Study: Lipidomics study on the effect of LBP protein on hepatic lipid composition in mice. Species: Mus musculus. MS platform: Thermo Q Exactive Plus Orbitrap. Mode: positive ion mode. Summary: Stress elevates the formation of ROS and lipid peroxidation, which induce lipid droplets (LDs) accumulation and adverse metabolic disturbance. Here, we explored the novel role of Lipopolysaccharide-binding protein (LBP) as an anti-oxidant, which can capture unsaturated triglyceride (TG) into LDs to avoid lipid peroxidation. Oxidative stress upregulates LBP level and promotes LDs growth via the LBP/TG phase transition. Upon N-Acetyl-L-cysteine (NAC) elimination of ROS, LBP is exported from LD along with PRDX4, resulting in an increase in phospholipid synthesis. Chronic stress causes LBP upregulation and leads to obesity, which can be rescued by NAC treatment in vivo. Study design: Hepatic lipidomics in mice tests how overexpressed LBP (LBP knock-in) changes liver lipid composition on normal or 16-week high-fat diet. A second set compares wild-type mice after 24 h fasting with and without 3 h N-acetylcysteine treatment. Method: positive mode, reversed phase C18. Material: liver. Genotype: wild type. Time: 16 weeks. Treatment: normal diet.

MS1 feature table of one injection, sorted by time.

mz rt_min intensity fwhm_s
220.9357 12.02 2.8e5 98
565.5694 12.02 1.3e5 20
492.8866 12.02 8.1e4 53
372.8834 12.04 1.5e5 60
587.5506 12.04 1.2e5 18
902.8212 12.06 7.5e5 8
900.8050 12.06 4.4e5 8
848.7747 12.06 4.3e5 8
872.7747 12.06 3.8e5 8
898.7901 12.06 2.5e5 10
800.6780 12.06 2.2e5 7
774.6397 12.06 2.1e5 7
846.7584 12.06 1.9e5 15
743.5840 12.06 1.8e5 15
906.8487 12.06 1.3e5 22
440.8713 12.06 1.3e5 57
821.6553 12.06 1.1e5 6
854.7340 12.06 8.7e4 10
350.8943 12.06 7.6e4 56
567.6216 12.09 4.5e5 6
538.5700 12.09 4.1e5 6
502.4985 12.09 4.0e5 6
581.6375 12.09 3.8e5 6
539.5668 12.09 2.9e5 6
691.5316 12.09 2.9e5 7
524.5543 12.09 2.7e5 6
824.6571 12.09 1.5e5 7
738.6285 12.09 1.3e5 14
858.7641 12.09 9.5e4 60
278.8946 12.11 1.4e5 59
782.6102 12.11 1.3e5 6
272.9456 12.11 9.3e4 92
806.6108 12.11 9.0e4 11
414.8700 12.11 8.0e4 26
288.9232 12.14 7.6e5 61
424.8987 12.14 1.8e5 57
300.8967 12.14 7.3e4 28
688.5919 12.16 1.3e5 7
346.8815 12.16 8.7e4 24
434.8545 12.16 8.3e4 56
785.2365 12.18 9.8e5 6
693.5466 12.18 2.2e5 7
430.9159 12.18 1.4e5 32
380.2158 12.18 1.2e5 94
709.5202 12.18 1.0e5 18
744.5880 12.18 8.7e4 14
331.1620 12.18 7.8e4 26
362.9278 12.20 1.4e5 59
798.6044 12.20 8.0e4 6
294.8671 12.25 8.9e4 56
480.5166 12.27 1.2e6 7
780.5951 12.27 2.7e5 6
730.5787 12.27 2.5e5 8
752.5629 12.27 8.4e4 10
366.8665 12.27 7.6e4 55
345.8990 12.30 9.0e4 59
277.9114 12.30 7.7e4 57
874.7902 12.34 1.4e6 6
902.8210 12.34 5.7e5 6
769.5992 12.34 5.3e5 14
848.7747 12.34 4.3e5 6
900.8054 12.34 4.1e5 6
872.7756 12.34 3.6e5 11
790.6339 12.37 7.2e5 6
764.6438 12.37 3.3e5 14
994.7218 12.37 2.9e5 6
972.7391 12.37 2.7e5 7
785.5717 12.37 1.7e5 13
961.6160 12.37 1.4e5 7
203.4187 12.39 5.6e5 7
971.6472 12.39 5.5e5 7
591.4992 12.39 3.9e5 10
893.6278 12.39 3.9e5 8
842.6673 12.39 3.8e5 10
933.6385 12.39 3.0e5 7
203.6694 12.39 2.9e5 7
840.6431 12.39 2.6e5 11
955.6219 12.39 2.4e5 6
965.6300 12.39 2.3e5 7
812.6203 12.39 1.9e5 7
981.5994 12.39 1.9e5 7
316.2495 12.39 1.0e5 62
216.1606 12.39 7.6e4 264
446.3500 12.39 7.4e4 60
836.1710 12.41 7.6e5 5
426.3210 12.41 3.7e5 7
897.6399 12.41 3.6e5 8
913.6113 12.41 3.3e5 8
203.4247 12.41 3.2e5 8
208.9140 12.41 2.2e5 5
301.5424 12.41 1.9e5 11
920.6459 12.41 1.8e5 7
892.6847 12.41 1.8e5 5
912.6045 12.41 1.8e5 7
1039.6337 12.41 1.7e5 6
203.6755 12.41 1.7e5 5
980.5950 12.41 1.7e5 8
208.9202 12.41 1.3e5 7
985.5636 12.41 1.2e5 5
909.1349 12.41 1.2e5 8
209.1650 12.41 1.2e5 5
254.2490 12.41 1.1e5 39
792.6760 12.41 9.0e4 10
265.2538 12.41 8.9e4 105
265.0047 12.41 7.9e4 99
289.1809 12.41 7.8e4 23
211.0976 12.41 7.8e4 255
235.1340 12.41 7.4e4 221
946.7230 12.44 4.9e5 5
968.7061 12.44 3.4e5 7
795.6141 12.44 2.5e5 11
732.5932 12.44 1.7e5 7
394.3546 12.44 7.3e4 129
662.5755 12.46 1.4e6 7
683.5044 12.46 5.7e5 7
838.6327 12.46 5.1e5 11
1220.3507 12.46 5.0e5 5
822.6613 12.46 4.5e5 5
819.6980 12.46 2.5e5 5
874.6376 12.46 1.4e5 9
906.6219 12.46 1.1e5 11
537.1689 12.46 9.8e4 319
269.1392 12.46 9.0e4 341
783.5766 12.46 8.8e4 22
323.1866 12.46 8.1e4 337
313.2023 12.46 7.9e4 267
201.1132 12.46 7.9e4 119
578.5252 12.46 7.9e4 75
612.5594 12.48 1.0e6 8
633.4886 12.48 7.6e5 8
810.1567 12.48 7.1e5 5
867.6131 12.48 2.9e5 8
907.6222 12.48 2.8e5 9
929.6059 12.48 2.2e5 7
202.4102 12.48 2.2e5 5
807.1477 12.48 1.8e5 5
886.5907 12.48 1.8e5 5
856.6536 12.48 1.6e5 5
202.4161 12.48 1.4e5 5
630.6215 12.48 1.2e5 12
959.5493 12.48 1.2e5 5
433.8267 12.48 1.1e5 5
855.6475 12.48 1.1e5 7
656.5860 12.48 8.9e4 107
299.1866 12.48 8.7e4 257
370.3330 12.48 7.8e4 259
945.6303 12.50 5.2e5 7
871.6247 12.50 4.2e5 7
887.5959 12.50 3.6e5 7
866.6694 12.50 2.6e5 5
939.6114 12.50 2.2e5 7
1013.6183 12.50 2.0e5 8
1007.6031 12.50 1.7e5 5
1430.1938 12.50 1.7e5 7
935.5989 12.50 1.3e5 11
1023.5737 12.50 1.2e5 5
954.5803 12.50 1.1e5 5
339.2908 12.52 4.5e5 15
603.5381 12.52 3.1e5 7
955.5825 12.52 1.5e5 5
611.5482 12.52 1.4e5 7
711.5180 12.55 2.7e5 5
609.4561 12.55 1.0e5 242
868.6833 12.62 2.2e5 8
782.6536 12.62 1.3e5 8
698.2586 12.62 9.6e4 7
905.7626 12.62 7.7e4 19
810.6055 12.62 7.4e4 15
876.8055 12.64 1.0e6 15
874.7901 12.64 7.8e5 15
550.6313 12.64 1.4e5 7
902.8211 12.66 3.7e5 15
873.7780 12.66 1.4e5 21
494.5321 12.68 6.3e5 7
669.5468 12.68 3.4e5 8
842.6680 12.68 3.2e5 8
664.5914 12.68 2.3e5 7
685.5206 12.68 1.1e5 7
774.6049 12.71 4.1e5 7
796.5861 12.71 1.6e5 7
846.7578 12.71 9.6e4 14
492.8867 12.71 8.0e4 57
818.5693 12.71 7.6e4 6
642.5836 12.73 1.2e6 6
620.6016 12.73 6.9e5 7
602.5906 12.73 3.0e5 6
800.6208 12.73 1.4e5 8
769.5985 12.73 8.2e4 8
764.6423 12.75 8.1e4 15
616.5676 12.78 6.6e5 6
594.5855 12.78 4.3e5 7
576.5744 12.78 2.2e5 6
832.6683 12.80 1.3e6 7
810.6870 12.80 8.2e5 6
792.6742 12.80 1.5e5 6
824.6214 12.80 9.1e4 6
261.1326 12.80 8.4e4 55
815.7040 12.82 5.4e5 8
837.6869 12.82 1.6e5 7
646.6172 12.85 1.1e6 6
628.6061 12.85 4.2e5 6
684.5736 12.85 1.8e5 6
757.5999 12.85 1.7e5 14
752.6441 12.85 1.1e5 14
784.6702 12.87 1.1e6 7
767.6627 12.87 1.6e5 7
350.8945 12.87 7.6e4 29
789.6881 12.89 4.8e5 7
811.6693 12.89 1.0e5 6
604.6058 12.89 8.0e4 29
642.5835 12.92 8.5e5 7
620.6014 12.92 5.6e5 6
602.5905 12.92 2.1e5 7
269.2273 12.94 3.7e5 8
827.7050 12.94 2.5e5 7
669.5475 12.94 2.2e5 7
783.6152 12.99 1.1e5 11
891.6587 13.04 3.8e5 7
833.7149 13.04 1.8e5 7
959.6460 13.04 1.3e5 7
874.7899 13.06 1.0e6 8
877.8093 13.06 7.6e5 10
848.7746 13.06 3.1e5 11
900.8061 13.06 3.0e5 8
872.7746 13.06 3.0e5 10
903.8243 13.06 2.7e5 12
904.8352 13.06 2.7e5 10
745.5996 13.06 2.6e5 14
898.7903 13.06 1.7e5 13
740.6444 13.06 1.6e5 15
873.2722 13.10 1.2e5 6
859.2559 13.13 9.9e5 8
767.6630 13.13 5.7e5 14
269.2273 13.13 3.7e5 7
1294.3702 13.13 3.2e5 6
874.2693 13.13 1.6e5 6
467.3756 13.13 1.1e5 15
877.7328 13.13 8.6e4 17
794.6911 13.15 2.5e5 14
787.5881 13.17 4.7e5 15
831.6719 13.17 1.2e5 14
317.1463 13.17 7.5e4 54
766.6597 13.20 1.1e6 14
807.6872 13.20 1.3e5 14
346.8816 13.20 7.6e4 54
356.9109 13.22 1.9e5 62
808.6828 13.22 1.2e5 14
424.8987 13.24 1.8e5 64
440.8713 13.24 1.3e5 61
797.6307 13.26 6.0e5 11
656.5991 13.26 6.0e5 7
792.6753 13.26 4.0e5 12
634.6169 13.26 3.7e5 7
813.6046 13.26 1.7e5 11
624.6326 13.26 1.6e5 24
820.7071 13.26 8.2e4 10
434.8542 13.26 8.0e4 60
609.6690 13.29 1.2e6 6
595.6531 13.29 1.1e6 7
530.5297 13.29 1.1e6 6
566.6010 13.29 8.5e5 7
567.5981 13.29 7.1e5 6
552.5854 13.29 4.7e5 8
304.8958 13.29 3.6e5 176
546.5039 13.29 2.2e5 6
630.5840 13.33 3.4e5 7
608.6014 13.36 2.0e5 6
820.6677 13.40 4.3e5 7
294.9403 13.40 7.9e4 167
242.9267 13.40 7.5e4 163
798.6855 13.43 2.2e5 7
974.7547 13.49 2.2e5 6
749.5515 13.49 1.9e5 7
996.7373 13.49 1.5e5 6
744.5971 13.49 1.4e5 6
844.6842 13.49 1.0e5 15
619.5309 13.52 8.3e5 10
635.5048 13.52 2.0e5 10
1051.6050 13.54 1.1e5 7
905.6741 13.56 1.4e6 7
645.5468 13.56 6.2e5 8
853.6602 13.56 5.3e5 6
838.1880 13.56 4.1e5 6
973.6627 13.56 3.8e5 8
895.6448 13.56 2.8e5 7
915.6287 13.56 2.6e5 8
899.6563 13.56 2.5e5 7
203.9227 13.56 2.5e5 7
671.5629 13.56 2.1e5 6
1041.6503 13.56 1.9e5 7
661.5199 13.56 1.9e5 7
967.6440 13.56 1.8e5 7
957.6364 13.56 1.8e5 7
922.6640 13.56 1.7e5 7
935.6539 13.56 1.7e5 7
204.1736 13.56 1.5e5 7
203.9289 13.56 1.5e5 7
1035.6347 13.56 1.5e5 6
914.6234 13.56 1.3e5 7
963.6327 13.56 1.3e5 7
447.8427 13.56 1.2e5 6
987.5800 13.56 1.2e5 6
640.5910 13.59 1.7e5 7
983.6172 13.59 1.4e5 7
528.4287 13.59 7.7e4 116
811.6464 13.61 1.1e5 15
638.5759 13.68 2.6e5 10
660.5578 13.68 8.5e4 6
870.6997 13.70 1.6e5 6
1369.3906 13.75 2.7e5 6
735.7380 13.77 3.5e5 7
706.6858 13.77 2.7e5 6
272.9456 13.77 1.1e5 169
686.5888 13.80 8.1e5 7
749.7535 13.80 3.5e5 7
692.6706 13.80 2.4e5 6
738.6019 13.80 1.7e5 6
312.8898 13.80 8.1e4 169
522.5635 13.84 5.6e5 8
799.6469 13.84 1.1e5 10
660.5730 13.86 5.3e5 7
709.7222 13.86 2.6e5 7
723.7382 13.86 2.3e5 5
666.6549 13.86 2.0e5 5
680.6696 13.86 1.5e5 7
681.6691 13.86 1.1e5 5
829.7213 13.89 5.5e5 7
362.9278 13.89 1.7e5 110
812.7015 13.91 7.4e5 7
948.2898 13.91 4.3e5 7
949.2886 13.91 4.2e5 7
947.2907 13.91 3.2e5 7
794.6913 13.91 1.9e5 7
851.7025 13.91 1.4e5 7
901.8082 13.91 1.2e5 10
895.7192 13.91 1.0e5 54
834.6835 13.93 1.3e6 7
414.8700 13.93 7.8e4 101
817.7194 13.96 2.0e5 8
656.5861 14.00 1.7e5 33
682.6020 14.02 1.1e5 14
294.8671 14.02 1.0e5 235
661.5420 14.02 7.5e4 11
773.6307 14.07 2.9e5 10
768.6754 14.07 2.1e5 10
789.6046 14.07 8.7e4 10
524.4614 14.09 6.6e5 8
213.1650 14.09 1.9e5 5
201.1649 14.09 1.1e5 5
800.6500 14.09 1.1e5 12
492.8867 14.09 8.8e4 99
794.6911 14.12 1.4e5 12
876.8054 14.14 1.2e6 6
874.7899 14.14 9.8e5 6
902.8200 14.14 4.1e5 6
900.8051 14.14 3.0e5 7
872.7746 14.14 2.7e5 6
904.8367 14.14 2.6e5 6
434.8543 14.14 7.8e4 103
650.6490 14.16 2.6e5 7
672.6307 14.16 2.2e5 7
430.9159 14.16 1.6e5 108
799.6467 14.19 2.1e5 14
658.6153 14.21 3.1e5 7
636.6328 14.21 1.8e5 7
346.8819 14.21 7.8e4 103
814.6752 14.23 8.8e5 7
835.6047 14.23 4.5e5 7
819.6302 14.23 3.6e5 7
624.6327 14.23 2.8e5 7
646.6150 14.23 2.0e5 7
817.6149 14.23 1.5e5 5
278.8945 14.25 1.4e5 109
911.7323 14.25 7.4e4 12
226.9527 14.28 7.3e5 176
366.8665 14.28 7.4e4 166
902.8207 14.30 8.1e5 6
848.7745 14.30 6.3e5 6
900.8055 14.30 6.2e5 6
872.7744 14.30 5.4e5 7
850.7897 14.30 5.1e5 6
853.7316 14.30 9.8e4 68
1444.4079 14.32 2.6e5 6
909.7205 14.35 2.0e5 17
904.7647 14.35 1.5e5 17
636.6327 14.37 1.4e6 7
618.6219 14.37 5.9e5 7
574.5352 14.37 1.7e5 6
674.5887 14.37 1.5e5 6
935.7355 14.37 8.1e4 14
637.7007 14.39 1.4e6 7
623.6850 14.39 1.3e6 7
594.6330 14.39 1.0e6 7
558.5612 14.39 8.7e5 7
595.6307 14.39 7.4e5 7
580.6170 14.39 4.3e5 7
494.5320 14.39 3.4e5 6
261.1325 14.39 9.7e4 102
846.7012 14.39 7.8e4 5
420.8871 14.46 8.0e4 166
